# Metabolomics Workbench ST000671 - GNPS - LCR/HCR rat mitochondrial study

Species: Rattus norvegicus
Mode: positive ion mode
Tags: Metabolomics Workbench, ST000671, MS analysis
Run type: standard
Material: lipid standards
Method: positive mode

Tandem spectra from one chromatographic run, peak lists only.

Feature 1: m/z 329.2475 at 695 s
<peaks>
(80.975, 3)
(98.985, 100)
(107.969, 4)
(174.993, 36)
(176.991, 19)
(247.010, 4)
(250.999, 21)
(252.998, 35)
(262.983, 3)
(329.246, 4)
</peaks>

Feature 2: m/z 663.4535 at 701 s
<peaks>
(495.271, 17)
(551.321, 11)
(562.398, 7)
(576.393, 2)
(576.432, 5)
(607.394, 13)
(663.446, 100)
</peaks>

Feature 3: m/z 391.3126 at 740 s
<peaks>
(113.133, 3)
(149.023, 100)
(167.034, 17)
(261.150, 4)
(279.160, 14)
</peaks>

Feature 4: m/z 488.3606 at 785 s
<peaks>
(88.114, 7)
(133.087, 5)
(299.066, 8)
(314.985, 12)
(350.073, 13)
(471.328, 65)
(488.360, 100)
</peaks>

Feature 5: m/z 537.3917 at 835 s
<peaks>
(281.050, 5)
(282.060, 5)
(504.111, 3)
(537.395, 100)
</peaks>

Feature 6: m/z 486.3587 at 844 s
<peaks>
(88.114, 20)
(269.100, 5)
(486.353, 100)
</peaks>

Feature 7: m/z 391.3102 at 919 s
<peaks>
(71.087, 3)
(113.133, 4)
(149.023, 100)
(167.034, 17)
(261.149, 4)
(279.161, 14)
</peaks>

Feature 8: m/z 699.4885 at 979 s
<peaks>
(579.537, 11)
(601.490, 2)
(601.517, 11)
(699.493, 100)
</peaks>

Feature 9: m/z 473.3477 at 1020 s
<peaks>
(308.959, 6)
(378.920, 10)
(413.268, 85)
(473.347, 100)
</peaks>

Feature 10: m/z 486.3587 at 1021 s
<peaks>
(59.062, 4)
(88.116, 13)
(200.235, 7)
(269.116, 3)
(399.245, 14)
(413.256, 11)
(413.279, 4)
(486.360, 100)
</peaks>

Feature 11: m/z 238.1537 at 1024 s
<peaks>
(84.085, 8)
(88.113, 100)
</peaks>

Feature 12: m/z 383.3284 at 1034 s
<peaks>
(88.113, 4)
(180.980, 3)
(256.966, 3)
(257.001, 5)
(262.986, 1)
(322.985, 20)
(323.227, 2)
(339.004, 15)
(383.332, 100)
</peaks>

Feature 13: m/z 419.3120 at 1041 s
<peaks>
(88.114, 8)
(149.022, 19)
(232.973, 8)
(314.968, 64)
(340.938, 72)
(358.950, 100)
(358.982, 5)
</peaks>

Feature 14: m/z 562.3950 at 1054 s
<peaks>
(83.085, 26)
(88.110, 100)
(414.266, 39)
(489.253, 43)
</peaks>

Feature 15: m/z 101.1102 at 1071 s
<peaks>
(55.055, 5)
(56.060, 7)
(59.063, 22)
(84.091, 17)
(101.110, 100)
</peaks>

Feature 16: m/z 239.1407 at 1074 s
<peaks>
(84.084, 10)
(88.114, 3)
(105.032, 11)
(163.074, 31)
(178.899, 5)
(197.108, 15)
(239.138, 100)
</peaks>

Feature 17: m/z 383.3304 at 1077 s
<peaks>
(130.933, 29)
(158.903, 8)
(172.979, 18)
(174.925, 9)
(218.945, 16)
(218.962, 6)
(322.962, 6)
(322.991, 36)
(339.012, 11)
(383.331, 100)
</peaks>

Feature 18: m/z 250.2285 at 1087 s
<peaks>
(100.114, 2)
(166.134, 13)
(208.179, 61)
(250.226, 100)
</peaks>

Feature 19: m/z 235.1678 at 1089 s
<peaks>
(176.880, 6)
(192.872, 13)
(216.945, 10)
(235.166, 100)
</peaks>

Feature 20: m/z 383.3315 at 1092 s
<peaks>
(130.933, 24)
(172.977, 26)
(218.947, 24)
(256.963, 12)
(261.965, 9)
(262.955, 14)
(263.033, 10)
(322.991, 100)
(339.007, 16)
(383.329, 75)
</peaks>

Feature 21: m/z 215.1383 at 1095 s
<peaks>
(98.980, 8)
(112.921, 61)
(113.951, 100)
(154.930, 91)
(154.976, 91)
(172.947, 21)
(173.132, 64)
(174.011, 11)
</peaks>

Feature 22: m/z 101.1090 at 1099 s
<peaks>
(55.056, 2)
(55.061, 7)
(56.060, 15)
(59.063, 28)
(83.000, 4)
(84.090, 28)
(101.110, 100)
</peaks>

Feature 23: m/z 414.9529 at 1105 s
<peaks>
(88.116, 14)
(154.934, 5)
(234.897, 11)
(256.963, 32)
(414.954, 100)
</peaks>
